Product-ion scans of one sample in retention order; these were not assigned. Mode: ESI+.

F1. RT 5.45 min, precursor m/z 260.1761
    (175.0679,100)
    (176.0704,49)
    (146.0649,45)
    (174.0580,37)
    (188.0758,25)
    (133.0553,21)
    (159.0658,19)
    (201.0478,19)
    (115.0704,18)
    (130.0290,18)
    (147.0662,18)
    (118.0015,16)
    (184.0874,15)
    (203.1500,13)
    (258.1608,13)
    (230.1272,12)

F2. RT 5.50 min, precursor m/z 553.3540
    (357.1837,100)
    (407.2761,56)
    (211.1300,42)
    (408.2786,15)
    (427.2318,12)
    (187.0659,11)
    (410.2896,10)
    (409.3004,10)
    (261.1692,10)
    (389.2258,10)
    (74.0289,9)
    (353.9486,9)
    (320.9795,9)
    (271.1514,8)
    (328.2438,8)
    (154.0650,8)
    (169.0402,8)
    (237.1506,8)
    (338.2969,8)
    (381.1947,8)
    (259.1645,8)
    (114.8855,7)
    (276.1915,6)
    (385.2123,6)
    (155.1348,6)
    (407.9174,6)
    (411.8791,6)
    (278.1865,6)

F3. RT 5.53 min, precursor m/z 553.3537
    (211.1309,100)
    (407.2772,59)
    (357.1862,49)
    (409.3046,32)
    (408.2706,27)
    (383.1985,22)
    (385.2249,15)
    (358.1904,15)
    (237.1507,13)
    (212.1312,12)
    (287.1125,11)
    (169.0556,9)
    (349.2518,9)
    (289.1899,9)
    (409.6831,9)
    (153.1250,8)
    (239.1572,8)
    (181.1583,7)
    (270.1867,7)
    (266.2825,6)
    (286.1845,6)

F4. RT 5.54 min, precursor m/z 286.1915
    (186.0550,100)
    (175.0648,42)
    (200.0710,16)
    (147.0694,12)
    (146.0630,10)
    (187.0621,10)
    (244.1211,9)
    (238.0644,8)
    (156.0731,7)
    (202.0850,7)
    (228.1004,7)
    (172.0785,7)
    (220.1143,7)
    (190.0847,6)
    (174.0619,6)
    (120.0524,6)
    (268.1722,5)
    (159.0653,5)
    (188.0762,5)
    (176.0899,4)
    (217.0799,4)
    (198.0888,4)
    (201.0742,4)
    (284.3221,4)

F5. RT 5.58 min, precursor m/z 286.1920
    (186.0555,100)
    (175.0666,44)
    (188.0706,22)
    (187.0657,17)
    (198.0911,15)
    (284.3272,15)
    (146.0573,15)
    (174.0491,14)
    (111.1186,13)
    (203.1141,9)
    (185.0829,8)
    (147.0715,8)
    (176.0707,7)
    (132.0497,7)
    (133.0550,6)
    (172.0787,6)
    (202.0880,5)
    (201.0835,5)
    (214.0947,5)
    (159.0771,5)

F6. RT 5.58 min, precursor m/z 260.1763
    (175.0652,100)
    (146.0569,21)
    (188.0736,20)
    (189.0784,20)
    (130.0650,17)
    (147.1045,12)
    (174.0575,11)
    (242.0741,11)
    (123.0319,9)
    (222.0668,9)
    (160.0880,8)
    (176.0646,7)
    (247.1782,7)

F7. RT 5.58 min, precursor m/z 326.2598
    (159.0704,100)
    (184.0765,73)
    (172.0744,34)
    (173.0794,31)
    (163.1021,23)
    (209.0882,23)
    (146.0165,23)
    (160.0719,21)
    (186.0988,20)
    (228.1006,20)
    (254.1206,20)
    (162.0375,19)
    (192.1821,18)
    (219.2076,18)
    (289.1360,16)
    (190.0321,15)
    (214.0854,14)
    (271.1146,12)

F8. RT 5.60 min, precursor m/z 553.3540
    (211.1314,100)
    (407.2796,97)
    (357.1905,78)
    (408.2765,28)
    (358.1904,19)
    (409.2977,17)
    (187.0629,13)
    (169.0490,11)
    (317.1276,7)
    (263.0378,6)
    (526.7548,6)
    (409.1755,5)
    (253.1060,5)
    (213.1415,5)
    (305.8451,4)
    (230.1465,4)
    (203.0227,4)
    (83.0865,4)
    (171.1355,4)
    (189.0059,4)
    (286.1853,4)
    (287.1241,4)
    (212.1331,4)
    (327.1025,4)
    (346.2338,4)
    (409.4392,4)
    (484.3156,4)
    (158.9934,3)

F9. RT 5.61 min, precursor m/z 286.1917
    (186.0567,100)
    (175.0652,42)
    (188.0750,21)
    (147.0739,19)
    (146.0568,17)
    (284.3216,16)
    (158.0625,15)
    (174.0579,13)
    (189.0760,10)
    (176.0686,9)
    (132.0426,8)
    (200.0728,8)
    (201.0742,7)
    (160.0722,7)
    (256.1369,7)
    (185.0832,6)
    (170.0948,6)
    (187.0612,6)
    (226.1224,6)
    (202.0884,5)
    (206.8642,5)

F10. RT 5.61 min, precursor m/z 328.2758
    (326.2483,100)
    (185.0832,38)
    (159.0717,32)
    (172.0759,27)
    (184.0791,27)
    (173.0838,11)
    (270.1907,11)
    (305.1655,9)
    (161.0171,7)
    (191.0355,7)
    (155.0401,7)
    (253.1060,7)
    (186.0818,6)
    (309.1871,6)
    (203.0627,6)
    (245.1087,6)
    (229.0744,5)
    (188.0782,5)
    (198.0990,5)
    (271.1312,5)
    (174.0663,5)
    (134.9959,5)
    (135.1441,5)
    (186.2296,5)
    (289.1474,4)
    (310.3426,4)
    (326.1516,4)

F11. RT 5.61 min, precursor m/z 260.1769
    (175.0659,100)
    (186.0632,24)
    (146.0630,21)
    (159.0641,17)
    (258.1482,16)
    (162.0496,14)
    (160.0722,11)
    (215.0942,11)
    (176.0650,10)
    (177.0729,10)
    (189.0847,8)

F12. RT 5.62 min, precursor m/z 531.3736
    (153.1292,100)
    (161.1348,36)
    (179.1429,28)
    (171.1393,28)
    (181.1590,26)
    (154.1307,26)
    (137.1345,25)
    (135.1207,20)
    (133.1014,15)
    (121.1013,11)
    (119.0840,11)
    (163.1478,10)
    (95.0905,10)
    (162.1377,9)
    (107.0846,9)
    (109.1057,9)
    (155.1401,8)
    (199.1676,8)
    (136.1206,8)
    (197.1588,8)
    (81.0656,6)
    (111.1143,6)
    (529.2593,5)
    (129.0496,5)
    (99.0812,5)
    (151.1443,5)
    (127.0769,5)
    (189.1461,5)

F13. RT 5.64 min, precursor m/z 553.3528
    (409.2913,100)
    (211.1349,87)
    (357.1923,87)
    (407.2778,65)
    (358.1965,36)
    (408.2873,29)
    (385.2228,24)
    (169.0491,22)
    (203.0955,16)
    (538.6414,16)
    (163.1432,15)
    (239.1676,14)
    (344.2088,14)
    (359.1975,13)
    (184.9619,12)
    (311.2692,12)
    (271.1255,11)
    (172.1460,11)
    (280.1683,11)
    (383.2195,11)
    (221.1091,10)
    (199.1724,9)
    (410.3163,9)
    (182.9994,9)
    (451.2360,9)
    (551.6928,9)
    (203.0228,9)
    (247.9610,9)

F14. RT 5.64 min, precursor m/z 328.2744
    (326.2511,100)
    (172.0768,52)
    (159.0690,36)
    (186.0905,24)
    (245.1088,20)
    (235.1044,19)
    (203.0864,15)
    (218.7743,15)
    (153.0277,15)
    (313.0885,15)
    (221.1091,14)
    (214.1082,13)
    (151.0504,13)
    (227.0884,12)
    (239.1186,12)
    (263.1516,11)
    (301.2147,11)
    (273.1363,10)
    (79.0016,10)
    (184.0702,10)
    (325.2379,10)
    (185.0841,9)
    (247.0285,9)
    (121.0606,9)
    (198.0854,9)
    (143.0972,9)

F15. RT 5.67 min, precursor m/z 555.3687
    (409.2926,100)
    (553.3382,69)
    (211.1322,58)
    (357.1912,49)
    (410.2950,41)
    (239.1642,32)
    (187.0659,22)
    (237.1450,21)
    (407.2753,21)
    (169.0526,19)
    (383.2215,17)
    (385.2187,13)
    (239.0882,12)
    (317.2068,12)
    (358.1941,12)
    (412.2294,11)
    (87.0305,11)
    (240.1741,11)
    (411.2857,10)
    (345.2380,9)
    (479.0834,9)
    (328.1868,9)
    (263.0105,8)
    (391.2792,8)
    (286.1743,8)
    (212.1203,8)
    (213.1261,8)
    (384.2256,7)

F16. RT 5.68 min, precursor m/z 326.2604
    (184.0781,100)
    (159.0693,48)
    (172.0771,35)
    (318.1611,16)
    (219.1135,15)
    (185.0883,15)
    (146.0629,14)
    (203.0226,14)
    (244.9987,14)
    (160.1124,13)
    (186.0860,13)
    (158.0624,13)
    (171.0353,13)
    (212.1038,11)
    (249.1364,11)
    (264.1034,11)
    (244.7793,10)
    (173.0501,10)
    (213.0796,10)
    (270.1768,9)
    (187.1060,9)
    (241.1134,9)
    (235.1149,8)
    (273.1342,7)

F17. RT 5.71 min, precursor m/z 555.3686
    (409.2952,100)
    (357.1908,90)
    (211.1338,77)
    (385.2218,29)
    (410.2930,26)
    (239.1641,24)
    (553.3477,18)
    (212.1342,15)
    (169.0427,11)
    (354.2011,8)
    (509.3028,8)
    (387.2108,7)
    (209.0422,7)
    (185.0830,7)
    (386.2126,7)
    (187.0618,6)
    (425.2324,6)
    (221.1466,6)
    (250.1735,6)
    (320.1308,6)
    (334.1718,6)
    (273.2129,6)
    (313.0880,6)
    (476.2691,6)
    (252.1635,6)
    (451.3028,6)
    (465.2611,6)
    (391.2789,5)

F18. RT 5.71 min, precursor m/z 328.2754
    (326.2462,100)
    (159.0724,50)
    (184.0785,40)
    (172.0774,32)
    (185.0910,27)
    (213.0888,18)
    (171.0019,15)
    (326.3803,15)
    (160.0720,14)
    (173.0793,13)
    (255.2396,13)
    (310.3421,13)
    (185.0223,13)
    (219.1700,12)
    (273.2339,11)
    (191.0352,11)
    (67.0612,10)
    (174.0913,10)
    (176.0732,10)
    (186.2206,10)
    (203.0588,9)
    (170.0613,8)
    (186.0961,8)

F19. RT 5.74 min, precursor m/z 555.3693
    (409.2921,100)
    (357.1903,93)
    (211.1342,72)
    (385.2175,27)
    (410.2962,21)
    (239.1609,14)
    (187.0618,12)
    (169.0544,12)
    (407.2758,12)
    (358.2126,10)
    (495.1631,8)
    (245.0291,7)
    (529.9786,7)
    (128.0020,6)
    (387.2403,6)
    (229.1422,6)
    (286.1856,6)
    (336.1681,6)
    (313.0859,6)
    (553.3491,5)
    (161.1386,5)
    (188.0696,5)
    (240.1699,5)
    (301.1264,5)
    (386.2279,5)
    (411.1956,4)
    (479.2796,4)
    (537.3477,4)

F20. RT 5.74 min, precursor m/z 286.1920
    (186.0589,100)
    (175.0668,75)
    (188.0706,46)
    (201.0751,21)
    (147.0740,19)
    (187.0583,18)
    (133.0554,18)
    (189.0674,16)
    (172.0792,15)
    (143.8455,14)
    (130.0654,11)
    (146.0709,11)
    (176.0751,10)
    (173.0924,9)
    (202.0886,8)
    (230.0210,8)
    (224.1048,8)
    (270.2192,8)
    (162.0542,7)
    (228.1014,6)

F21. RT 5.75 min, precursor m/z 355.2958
    (198.0946,100)
    (284.1943,65)
    (294.7564,50)
    (122.0656,47)
    (218.9819,45)
    (173.0840,42)
    (307.2292,35)
    (353.7224,35)
    (206.0768,34)
    (353.2670,34)
    (228.0629,31)
    (229.1600,31)

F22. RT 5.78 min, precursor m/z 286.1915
    (186.0592,100)
    (175.0633,71)
    (188.0765,20)
    (189.0748,16)
    (132.0549,14)
    (146.0641,12)
    (176.0702,12)
    (174.0585,12)
    (190.0771,10)
    (222.1441,10)
    (147.0590,10)
    (200.1052,10)
    (156.0877,9)
    (172.0797,9)
    (192.0683,9)
    (201.0846,9)
    (214.0866,9)
    (160.0406,9)
    (184.0794,9)
    (187.0631,9)
    (202.0891,8)
    (269.2359,8)

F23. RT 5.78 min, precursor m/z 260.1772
    (175.0650,100)
    (146.0636,41)
    (186.0564,35)
    (188.0751,30)
    (244.1660,16)
    (218.1532,15)
    (159.0905,14)
    (187.0576,14)
    (245.1754,12)

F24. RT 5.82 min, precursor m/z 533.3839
    (163.1515,100)
    (153.1299,85)
    (181.1615,79)
    (171.1414,42)
    (199.1707,39)
    (135.1194,20)
    (111.1171,19)
    (164.1535,13)
    (97.0660,12)
    (154.1347,12)
    (182.1658,9)
    (136.1229,8)
    (107.0882,7)
    (95.0876,7)
    (121.1034,7)
    (109.1049,6)
    (83.0871,6)
    (81.0673,5)
    (101.0644,5)
    (85.0343,4)
    (129.1271,4)
    (376.6681,4)
    (143.1112,3)

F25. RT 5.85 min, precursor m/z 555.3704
    (409.2957,100)
    (357.1923,85)
    (211.1353,50)
    (410.2946,26)
    (385.2192,25)
    (239.1619,25)
    (358.1884,17)
    (169.0492,12)
    (411.2874,6)
    (212.1348,5)
    (283.2668,5)
    (359.1987,5)
    (543.4154,4)
    (187.0612,4)
    (85.0325,4)
    (102.9698,4)
    (240.0954,4)
    (362.6851,4)
    (181.1590,4)
    (253.1468,3)
    (270.1821,3)
    (161.1224,3)
    (139.1073,3)
    (221.0334,3)
    (268.1798,3)
    (284.2694,3)
    (340.3108,3)
    (461.2836,3)

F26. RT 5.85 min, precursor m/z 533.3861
    (181.1605,100)
    (153.1305,76)
    (163.1491,70)
    (199.1729,47)
    (171.1398,39)
    (135.1204,37)
    (111.1142,17)
    (97.0648,14)
    (164.1533,10)
    (172.1390,9)
    (182.1628,9)
    (200.1678,7)
    (81.0714,7)
    (136.1218,7)
    (107.0868,5)
    (95.0750,4)
    (479.2516,4)
    (363.1587,4)
    (157.1244,4)
    (109.1058,3)
    (215.1505,3)
    (93.0782,3)
    (154.1242,3)
    (362.3210,3)
    (219.1705,3)
    (125.1205,3)

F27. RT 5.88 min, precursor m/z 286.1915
    (175.0637,100)
    (186.0607,82)
    (188.0738,60)
    (147.0711,34)
    (214.0934,24)
    (189.0790,23)
    (159.0689,21)
    (199.0910,21)
    (200.0731,20)
    (132.0497,20)
    (176.0681,20)
    (201.0745,20)
    (244.1811,19)
    (198.0940,18)
    (202.0927,17)
    (130.0651,17)
    (284.3253,15)
    (108.0761,15)
    (162.0537,15)
    (187.0653,12)

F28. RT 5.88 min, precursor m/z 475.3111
    (363.1731,100)
    (307.1089,71)
    (251.0461,57)
    (364.1721,11)
    (177.0726,10)
    (406.2977,9)
    (365.1769,8)
    (419.2142,8)
    (308.1211,7)
    (366.1886,7)
    (233.1437,6)
    (252.0522,6)
    (325.1108,6)
    (475.3097,6)
    (473.2969,6)
    (175.0091,5)
    (327.2289,5)
    (381.1828,5)

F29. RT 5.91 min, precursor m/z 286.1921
    (186.0570,100)
    (175.0640,63)
    (188.0733,46)
    (200.0723,37)
    (146.0602,24)
    (131.0846,23)
    (95.0560,22)
    (133.0549,21)
    (284.1610,20)
    (147.0887,19)
    (158.0621,19)
    (199.0908,19)
    (230.1265,18)
    (170.0611,17)
    (193.1285,17)
    (118.0704,17)
    (184.0696,16)
    (148.0723,15)
    (199.1538,15)
    (81.0769,14)

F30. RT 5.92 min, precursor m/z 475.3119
    (307.1108,100)
    (251.0524,91)
    (363.1765,68)
    (364.1832,30)
    (308.1154,24)
    (252.0575,21)
    (214.1599,15)
    (152.0621,15)
    (95.0498,13)
    (253.0605,13)
    (309.1078,11)
    (305.8443,11)
    (325.1033,11)
    (365.1887,9)
    (473.3242,8)
    (419.2411,5)

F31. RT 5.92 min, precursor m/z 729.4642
    (437.3223,100)
    (315.1051,65)
    (583.3812,60)
    (531.2737,47)
    (316.1102,26)
    (438.3260,24)
    (333.1161,22)
    (653.3748,21)
    (385.2060,16)
    (397.2393,13)
    (519.2829,12)
    (172.1455,11)
    (353.2657,11)
    (213.0792,11)
    (239.1581,11)
    (307.1164,11)
    (311.2857,11)
    (334.1248,10)
    (187.0564,9)
    (439.3316,9)
    (686.4490,8)

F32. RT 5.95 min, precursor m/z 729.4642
    (315.1019,100)
    (437.3250,86)
    (583.3824,59)
    (333.1124,54)
    (531.2748,52)
    (591.5509,42)
    (239.1559,42)
    (503.2550,27)
    (438.3228,26)
    (183.1802,21)
    (237.9959,20)
    (727.2485,19)
    (280.1892,18)
    (211.1950,17)
    (255.1582,16)
    (317.1158,16)
    (379.2813,16)
    (430.0169,16)
    (316.1064,16)
    (297.0911,15)
    (559.3184,15)
    (400.9707,14)
    (618.3411,14)
    (193.9357,13)
    (307.1168,13)
    (439.4926,12)

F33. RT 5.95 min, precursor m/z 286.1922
    (186.0580,100)
    (175.0641,66)
    (146.0642,46)
    (176.0702,32)
    (188.0718,23)
    (92.0478,14)
    (174.0540,14)
    (189.1068,14)
    (177.0726,13)
    (202.0944,12)
    (184.0785,12)
    (201.0836,12)
    (214.0855,11)
    (171.0686,11)
    (200.0733,11)
    (284.3333,10)
    (261.2418,9)
    (187.0606,9)
    (159.0736,9)
    (241.1430,8)
    (147.0722,7)

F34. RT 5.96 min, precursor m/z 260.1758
    (175.0682,100)
    (147.0753,29)
    (258.1617,24)
    (184.0698,17)
    (189.0757,16)
    (176.0648,14)
    (146.0628,14)
    (188.0779,13)
    (186.0554,11)
    (162.0619,9)

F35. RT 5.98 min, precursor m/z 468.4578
    (368.3534,100)
    (311.2961,52)
    (369.3543,36)
    (312.3029,19)
    (95.0809,13)
    (328.3250,10)
    (366.3227,10)
    (102.0936,8)
    (137.1369,8)
    (129.9924,7)
    (329.3266,7)
    (465.2729,5)

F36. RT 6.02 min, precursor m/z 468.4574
    (368.3536,100)
    (311.2949,43)
    (328.3211,18)
    (369.3571,15)
    (392.9951,10)
    (368.8644,8)
    (312.2964,8)
    (97.0989,7)
    (199.1359,6)
    (208.0664,6)
    (370.3471,6)
    (466.3337,6)
    (329.3325,5)
    (382.3408,5)
    (310.1623,4)
    (366.7767,3)

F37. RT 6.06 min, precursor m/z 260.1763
    (175.0662,100)
    (188.0760,88)
    (147.0740,70)
    (162.0866,43)
    (146.0785,33)
    (105.0629,31)
    (172.0791,30)
    (143.0896,24)

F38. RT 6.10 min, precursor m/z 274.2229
    (258.1893,100)
    (259.1938,50)
    (272.2037,47)
    (159.0681,38)
    (147.0739,21)
    (177.1747,20)
    (229.1516,19)
    (244.1713,18)
    (150.8702,18)
    (175.0632,18)
    (188.0695,16)
    (191.9793,16)
    (192.9785,16)

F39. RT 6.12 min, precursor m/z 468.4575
    (368.3524,100)
    (311.2964,94)
    (369.3617,34)
    (328.3249,31)
    (85.0616,11)
    (242.1633,11)
    (102.0917,9)
    (312.3057,9)
    (96.0841,9)
    (292.2003,8)
    (329.3257,8)
    (123.1195,7)
    (413.3684,7)
    (404.7187,7)
    (412.3736,7)
    (320.1761,7)
    (267.2717,6)
    (243.2158,5)
    (329.2032,5)
    (313.2812,5)

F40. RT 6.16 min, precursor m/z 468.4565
    (368.3518,100)
    (311.2992,50)
    (312.2986,36)
    (102.0931,25)
    (328.3208,23)
    (369.3607,8)
    (88.0801,8)
    (103.0990,7)
    (333.9273,7)
    (451.8177,7)
    (354.3333,6)
    (85.0617,6)
    (184.1823,5)
    (370.3972,5)
    (286.2605,5)
    (186.8911,5)
    (407.3907,5)

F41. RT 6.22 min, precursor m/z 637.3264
    (337.0247,100)
    (581.2442,77)
    (393.0894,57)
    (582.2447,47)
    (525.1801,34)
    (583.2556,23)
    (526.1869,22)
    (394.0886,15)
    (141.0759,13)
    (469.1187,10)
    (159.0816,10)
    (286.1956,10)
    (218.1144,10)
    (593.9559,10)
    (351.2203,9)
    (91.0537,9)
    (295.1167,8)
    (189.1688,8)
    (634.4399,7)
    (527.1863,7)
    (449.1523,7)
    (181.0384,6)
    (353.1941,6)
    (239.0491,6)
    (307.0943,6)
    (175.0175,5)
    (240.0454,5)
    (147.1177,5)

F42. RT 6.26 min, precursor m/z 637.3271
    (581.2401,100)
    (337.0257,56)
    (393.0856,55)
    (525.1763,43)
    (582.2416,20)
    (147.1190,13)
    (394.0845,13)
    (239.0473,11)
    (338.0276,10)
    (469.1156,10)
    (526.1912,10)
    (295.1106,8)
    (227.0446,6)
    (141.0734,4)
    (148.1269,4)
    (189.1548,3)
    (88.9677,3)
    (470.1250,3)
    (527.1833,3)
    (583.2591,3)
    (618.0405,3)

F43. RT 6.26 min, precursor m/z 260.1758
    (175.0636,100)
    (186.0534,38)
    (188.0781,33)
    (189.0759,20)
    (162.0620,17)
    (143.1275,16)
    (161.0494,13)

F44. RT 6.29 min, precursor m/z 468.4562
    (368.3507,100)
    (311.2945,61)
    (312.2972,20)
    (184.1648,13)
    (328.3268,12)
    (85.0675,8)
    (81.0712,7)
    (158.0943,6)
    (102.0943,5)
    (329.3190,4)
    (176.0646,4)
    (465.3020,4)
    (409.2578,4)
    (449.3683,4)
    (318.2517,4)

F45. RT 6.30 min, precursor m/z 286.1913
    (186.0567,100)
    (175.0583,50)
    (202.0852,24)
    (188.0662,22)
    (200.0693,19)
    (158.0622,18)
    (187.0644,16)
    (147.0736,14)
    (199.0697,13)
    (284.1971,11)
    (198.0939,11)
    (177.1319,11)
    (176.0646,10)
    (254.1612,10)
    (159.0924,9)
    (273.2127,9)
    (201.0783,9)
    (146.0704,8)
    (272.2022,8)
    (230.1267,7)

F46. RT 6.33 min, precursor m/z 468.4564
    (368.3508,100)
    (311.2993,69)
    (369.3563,26)
    (312.2979,19)
    (328.3234,11)
    (394.3654,7)
    (112.1220,5)
    (250.9706,5)
    (329.3192,5)
    (370.3580,4)
    (412.3835,4)
    (385.2880,4)
    (402.1585,4)
    (267.2719,4)
    (175.0682,3)
    (216.1234,3)
    (314.3185,3)

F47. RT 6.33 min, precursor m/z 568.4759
    (368.3548,100)
    (311.2999,36)
    (369.3483,20)
    (123.1200,15)
    (102.0941,10)
    (527.3979,10)
    (285.1830,9)
    (394.3687,8)
    (213.1260,7)
    (312.3089,7)
    (113.0621,7)
    (370.3634,7)
    (441.2313,7)
    (216.1421,7)
    (84.0828,6)
    (240.7670,6)
    (284.1936,6)
    (310.2972,6)
    (568.4755,6)
    (313.2180,5)

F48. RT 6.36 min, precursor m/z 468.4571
    (368.3546,100)
    (311.3026,32)
    (369.3557,26)
    (328.3225,15)
    (312.2991,15)
    (102.0949,12)
    (184.1741,8)
    (409.2721,5)
    (95.0937,5)
    (81.0657,4)
    (423.2774,4)
    (370.3635,3)
    (412.3799,3)
    (123.1171,3)
    (217.1371,3)

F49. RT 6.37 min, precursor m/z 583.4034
    (385.2261,100)
    (239.1660,78)
    (368.3492,67)
    (437.3246,57)
    (369.3486,56)
    (311.3070,49)
    (445.7022,33)
    (438.3359,30)
    (211.1367,28)
    (252.0934,26)
    (314.2063,23)
    (387.2182,22)
    (551.3939,20)
    (305.1214,20)
    (386.2154,18)
    (566.3562,17)
    (115.0432,15)
    (312.2846,15)
    (348.3128,15)
    (302.1892,14)

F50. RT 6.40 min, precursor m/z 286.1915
    (186.0573,100)
    (175.0664,73)
    (188.0717,63)
    (174.0568,30)
    (172.0878,23)
    (272.2036,20)
    (159.0719,19)
    (284.3393,18)
    (200.0800,18)
    (273.2135,15)
    (117.0620,15)
    (144.0750,14)
    (214.0956,14)
    (162.0620,13)
    (258.1817,12)
    (202.0679,11)
    (201.0843,11)
    (184.0791,11)
    (199.0918,10)
    (284.1516,9)
    (187.0618,8)

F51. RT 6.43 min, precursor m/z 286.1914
    (186.0565,100)
    (175.0672,99)
    (147.0675,35)
    (159.0658,28)
    (188.0737,26)
    (200.0721,20)
    (146.0691,20)
    (240.1347,18)
    (176.0726,17)
    (187.1440,15)
    (187.0600,14)
    (189.0760,14)
    (214.0915,11)
    (135.1218,10)
    (161.0494,9)
    (172.1208,9)
    (244.1417,8)
    (174.0717,8)
    (226.1319,8)
    (267.0327,8)
    (227.1202,7)
    (269.2140,7)
    (201.0748,7)
    (202.1065,7)
    (284.3229,7)
    (132.0499,7)
    (176.8270,7)

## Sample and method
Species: Pseudomonas aeruginosa
MS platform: microTOF LC
Preparation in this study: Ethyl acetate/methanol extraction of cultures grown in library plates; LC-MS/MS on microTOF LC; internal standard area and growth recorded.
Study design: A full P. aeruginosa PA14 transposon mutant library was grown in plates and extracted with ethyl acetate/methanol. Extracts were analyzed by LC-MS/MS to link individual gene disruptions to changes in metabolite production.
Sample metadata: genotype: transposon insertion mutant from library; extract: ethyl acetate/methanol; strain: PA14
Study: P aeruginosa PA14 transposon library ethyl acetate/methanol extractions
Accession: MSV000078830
